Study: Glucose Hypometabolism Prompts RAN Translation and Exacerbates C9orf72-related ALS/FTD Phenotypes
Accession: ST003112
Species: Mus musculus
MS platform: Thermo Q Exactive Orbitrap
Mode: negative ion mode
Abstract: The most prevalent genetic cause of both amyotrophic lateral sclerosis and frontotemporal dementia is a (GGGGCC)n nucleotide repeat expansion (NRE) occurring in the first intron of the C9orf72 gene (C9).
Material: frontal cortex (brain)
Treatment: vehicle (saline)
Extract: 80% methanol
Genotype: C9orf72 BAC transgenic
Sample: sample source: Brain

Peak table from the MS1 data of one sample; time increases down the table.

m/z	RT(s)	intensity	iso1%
420.021	744	2.7e5	18
147.024	744	7.5e4	-
308.057	744	7.4e4	-
96.978	744	6.3e4	-
164.035	744	5.4e4	-
96.959	744	5.2e4	-
246.073	744	3.8e4	-
171.077	744	3.6e4	-
190.018	745	1.1e5	-
124.004	745	7.3e4	-
141.030	745	5.5e4	-
534.804	745	5.3e4	-
292.901	745	4.2e4	-
125.047	745	3.9e4	-
706.813	745	3.6e4	-
303.053	746	1.7e5	-
103.040	746	1.4e5	-
139.015	746	6.4e4	-
302.056	746	5.9e4	-
159.005	746	5.0e4	-
219.062	746	4.9e4	-
154.051	746	4.3e4	-
234.008	746	3.6e4	-
96.956	746	3.4e4	-
291.028	746	3.4e4	-
342.984	746	3.1e4	-
169.062	746	3.1e4	-
159.102	746	3.0e4	-
166.014	746	2.5e4	-
103.004	748	2.2e5	-
454.976	748	1.3e5	-
189.052	748	8.9e4	-
127.004	748	7.1e4	-
261.038	748	6.0e4	-
152.996	748	5.9e4	-
289.115	748	5.8e4	-
128.039	748	5.6e4	-
115.015	748	5.0e4	-
158.046	748	4.6e4	-
252.993	749	9.2e4	-
117.056	749	7.1e4	-
125.900	749	6.0e4	-
171.066	749	5.7e4	-
363.038	749	5.4e4	-
117.055	749	5.1e4	-
256.981	749	4.0e4	-
240.970	749	3.1e4	-
149.945	749	2.9e4	-
192.067	749	2.6e4	-
127.997	749	2.2e4	-
304.991	750	1.4e5	-
135.945	750	1.2e5	-
119.976	750	3.3e4	-
127.897	750	2.6e4	-
113.024	752	1.0e5	-
116.983	752	6.2e4	-
198.959	752	5.3e4	-
273.002	752	5.1e4	-
147.049	752	2.5e4	-
276.937	752	2.4e4	-
279.566	753	1.5e5	24
181.014	753	7.9e4	-
312.977	753	6.5e4	-
96.960	753	5.6e4	-
139.007	753	5.5e4	-
88.988	753	5.2e4	-
287.995	753	3.9e4	-
137.987	753	3.4e4	-
134.025	753	3.0e4	-
204.999	753	2.8e4	-
314.993	753	2.8e4	-
185.057	753	2.7e4	-
199.170	753	2.7e4	-
730.759	753	2.4e4	-
412.870	753	2.3e4	-
339.036	753	2.2e4	-
196.895	754	2.0e5	-
241.060	754	1.3e5	-
119.038	754	5.0e4	-
259.013	754	4.7e4	-
137.940	754	4.5e4	-
364.944	754	4.0e4	-
125.900	754	3.9e4	-
632.782	754	3.6e4	-
158.910	754	2.8e4	-
245.012	754	2.5e4	-
630.818	754	2.2e4	-
199.097	754	2.2e4	-
197.895	754	2.1e4	-
266.968	755	2.0e5	-
122.025	755	1.9e5	-
432.856	755	7.8e4	-
127.004	755	7.7e4	-
458.853	755	4.5e4	-
532.841	755	4.1e4	-
176.028	755	4.1e4	-
244.023	755	3.8e4	-
405.074	755	3.5e4	-
109.029	755	3.4e4	-
296.978	755	3.2e4	-
150.056	755	3.1e4	-
174.033	755	3.0e4	-
410.954	755	2.8e4	-
370.978	755	2.2e4	-
180.030	755	2.1e4	-
96.974	757	1.0e5	-
125.036	757	6.9e4	-
172.025	757	5.5e4	-
154.087	757	5.0e4	-
238.892	757	3.1e4	-
167.046	757	3.1e4	-
178.051	757	2.2e4	-
402.080	757	2.2e4	-
199.001	758	4.7e4	-
128.040	758	3.8e4	-
335.879	758	3.0e4	-
138.031	758	2.5e4	-
176.035	758	2.4e4	-
426.914	758	2.4e4	-
151.026	758	2.4e4	-
582.964	758	2.2e4	-
484.987	759	1.4e5	-
299.863	759	7.3e4	-
125.900	759	5.7e4	-
119.039	759	4.1e4	-
604.947	759	2.7e4	-
157.014	759	2.3e4	-
314.065	760	8.2e4	-
222.008	760	7.6e4	-
127.004	760	7.0e4	-
579.073	760	4.7e4	-
505.041	760	4.5e4	-
508.932	760	2.9e4	-
533.096	760	2.7e4	-
408.992	760	2.5e4	-
119.001	760	2.5e4	-
435.119	762	3.1e5	18
160.025	762	2.2e5	-
497.055	762	5.5e4	-
147.946	762	5.2e4	-
506.969	762	3.8e4	-
526.943	762	2.9e4	-
446.977	763	7.7e4	-
119.030	763	3.3e4	-
135.050	763	2.9e4	-
130.042	763	2.1e4	-
319.043	764	3.2e5	8
417.020	764	1.1e5	-
352.890	764	1.1e5	-
190.036	764	4.2e4	-
158.127	764	2.5e4	-
170.997	766	1.5e5	-
229.954	766	4.2e4	-
302.065	766	2.8e4	-
523.057	767	9.0e4	-
202.943	767	4.5e4	-
346.948	767	4.4e4	-
434.864	767	3.8e4	-
454.838	767	3.5e4	-
356.861	767	3.4e4	-
328.937	767	3.1e4	-
256.918	767	2.8e4	-
367.010	767	2.4e4	-
227.033	767	2.3e4	-
169.051	767	2.3e4	-
394.846	768	1.6e5	12
255.913	768	6.6e4	-
127.004	768	6.5e4	-
256.910	768	4.7e4	-
274.872	768	2.6e4	-
378.886	768	2.3e4	-
236.903	770	1.4e5	-
374.847	770	8.2e4	-
392.857	770	7.4e4	-
332.891	770	6.5e4	-
336.887	770	4.7e4	-
296.869	770	4.2e4	-
390.955	770	4.2e4	-
337.995	770	4.0e4	-
220.046	770	3.9e4	-
316.876	770	3.7e4	-
410.868	770	3.4e4	-
408.879	770	2.6e4	-
176.944	770	2.4e4	-
358.887	770	2.4e4	-
330.953	770	2.1e4	-
240.018	771	3.5e5	6
234.914	771	1.4e5	-
312.891	771	1.1e5	-
330.902	771	8.5e4	-
272.924	771	5.2e4	-
315.879	771	5.0e4	-
104.007	771	4.7e4	-
350.901	771	4.6e4	-
331.985	771	4.2e4	-
161.009	771	4.1e4	-
390.869	771	2.8e4	-
280.910	771	2.7e4	-
284.947	771	2.7e4	-
434.813	771	2.3e4	-
276.895	771	2.2e4	-
252.924	772	2.5e5	-
271.034	772	6.3e4	-
194.906	772	4.6e4	-
348.912	772	3.5e4	-
242.991	772	3.0e4	-
253.924	772	2.9e4	-
173.009	773	2.0e5	-
449.034	773	6.5e4	-
398.955	773	6.1e4	-
436.965	773	3.9e4	-
298.931	773	3.2e4	-
414.977	773	2.9e4	-
195.030	773	2.3e4	-
210.008	775	5.9e4	-
307.151	775	4.7e4	-
483.031	775	2.7e4	-
272.947	776	1.1e5	-
163.025	776	7.1e4	-
127.004	776	6.5e4	-
308.968	776	6.0e4	-
440.028	776	2.7e4	-
133.224	776	2.6e4	-
411.010	776	2.6e4	-
142.014	776	2.1e4	-
157.062	777	2.5e4	-
111.028	777	2.2e4	-
168.991	779	2.0e5	-
238.977	779	9.3e4	-
143.071	779	6.6e4	-
303.012	779	4.9e4	-
110.036	779	4.8e4	-
209.009	779	2.6e4	-
237.981	779	2.5e4	-
677.963	779	2.4e4	-
223.082	779	2.2e4	-
460.028	780	3.1e5	11
138.056	780	3.7e4	-
112.015	780	3.6e4	-
96.966	780	3.5e4	-
226.996	780	2.6e4	-
284.268	780	2.2e4	-
97.029	780	2.2e4	-
384.033	781	1.2e5	-
247.166	781	9.2e4	-
725.109	781	8.0e4	-
482.009	781	7.7e4	-
579.986	781	5.3e4	-
101.061	781	4.9e4	-
128.030	781	4.1e4	-
119.030	781	3.9e4	-
350.950	781	3.1e4	-
129.032	781	2.7e4	-
496.072	781	2.6e4	-
127.997	781	2.2e4	-
215.017	782	7.1e4	-
127.003	782	6.6e4	-
351.038	782	5.0e4	-
558.004	782	4.7e4	-
131.071	782	3.9e4	-
100.040	782	3.4e4	-
155.071	782	3.2e4	-
122.033	782	3.0e4	-
126.056	782	2.8e4	-
420.091	782	2.8e4	-
115.040	783	1.9e5	-
252.973	783	6.9e4	-
133.226	783	6.8e4	-
289.018	783	6.2e4	-
171.139	783	5.3e4	-
159.010	783	5.3e4	-
290.981	783	5.1e4	-
147.020	783	5.0e4	-
125.900	783	4.4e4	-
114.999	783	4.3e4	-
518.054	783	3.7e4	-
222.008	783	2.9e4	-
349.022	785	2.6e5	10
464.946	785	1.3e5	29
132.804	785	9.4e4	-
622.080	785	6.5e4	-
171.020	785	3.4e4	-
267.036	786	1.1e5	-
393.044	786	9.0e4	-
348.026	786	5.8e4	-
401.029	786	4.8e4	-
333.027	786	2.8e4	-
129.092	786	2.7e4	-
519.052	786	2.6e4	-
132.975	787	2.5e5	-
72.993	787	8.2e4	-
685.006	787	5.3e4	-
308.058	787	2.6e4	-
124.052	787	2.4e4	-
536.069	788	1.2e5	18
535.037	788	1.1e5	-
315.957	788	7.4e4	-
133.037	788	4.9e4	-
161.036	788	3.0e4	-
357.070	790	1.1e5	-
349.054	790	5.5e4	-
153.019	790	5.4e4	-
165.056	790	2.1e4	-
316.954	791	3.7e5	6
394.931	791	9.4e4	-
587.030	791	7.7e4	-
221.066	791	6.8e4	-
189.052	791	3.0e4	-
198.918	791	3.0e4	-
125.047	791	2.8e4	-
472.909	791	2.3e4	-
299.863	792	3.2e4	-
194.997	792	2.6e4	-
378.981	792	2.5e4	-
392.943	793	2.4e5	14
210.008	793	8.1e4	-
188.020	793	3.9e4	-
170.082	793	2.5e4	-
467.044	793	2.2e4	-
121.041	793	2.2e4	-
309.046	793	2.1e4	-
391.946	795	5.4e4	-
187.098	795	5.2e4	-
384.957	795	4.1e4	-
166.975	795	4.1e4	-
236.903	795	3.4e4	-
334.880	795	3.3e4	-
306.980	795	2.5e4	-
89.003	795	2.3e4	-
102.056	796	2.8e5	-
313.969	796	2.1e5	-
182.997	796	1.1e5	-
89.047	796	3.0e4	-
336.887	796	2.5e4	-
276.895	796	2.3e4	-
506.992	796	2.2e4	-
212.980	796	2.1e4	-
235.992	797	1.5e5	-
114.999	797	4.9e4	-
470.920	797	4.0e4	-
115.036	797	3.9e4	-
209.009	797	2.9e4	-
742.068	797	2.9e4	-
263.475	797	2.2e4	-
188.056	797	2.2e4	-
272.924	797	2.1e4	-
157.014	800	2.4e4	-
505.988	801	1.6e5	-
297.070	801	1.0e5	-
127.004	801	6.7e4	-
417.029	801	2.5e4	-
373.065	802	3.2e5	12
189.004	802	1.4e5	-
314.880	802	1.1e5	-
146.009	802	7.4e4	-
415.021	802	6.4e4	-
276.086	802	2.5e4	-
176.944	802	2.4e4	-
254.913	804	2.5e5	-
165.019	804	2.0e5	12
402.995	804	9.7e4	-
318.094	804	7.9e4	-
395.047	804	4.8e4	-
404.053	804	4.2e4	-
195.030	804	3.1e4	-
257.078	804	3.0e4	-
170.997	805	1.2e5	-
174.017	805	5.8e4	-
535.118	806	7.0e4	18
356.999	807	2.4e5	9
225.985	807	7.1e4	-
390.869	807	3.5e4	-
432.988	807	3.5e4	-
414.977	809	1.1e5	13
341.025	809	7.1e4	-
519.052	809	7.0e4	-
196.895	809	3.5e4	-
426.889	809	3.2e4	-
467.044	809	3.1e4	-
492.955	809	2.7e4	-
135.945	809	2.7e4	-
416.966	810	5.9e4	-
318.989	810	3.7e4	-
119.031	810	3.7e4	-
200.056	810	3.4e4	-
398.955	810	3.2e4	-
157.006	810	2.8e4	-
390.954	811	5.5e4	-
378.981	811	4.1e4	-
135.024	811	3.2e4	-
359.050	811	2.3e4	-
261.073	813	2.5e5	12
243.062	813	9.3e4	-
481.050	813	8.3e4	18
316.981	813	2.2e4	-
387.969	814	7.6e4	-
125.900	814	4.4e4	-
130.039	814	3.4e4	-
421.076	814	2.4e4	-
388.966	815	3.4e5	14
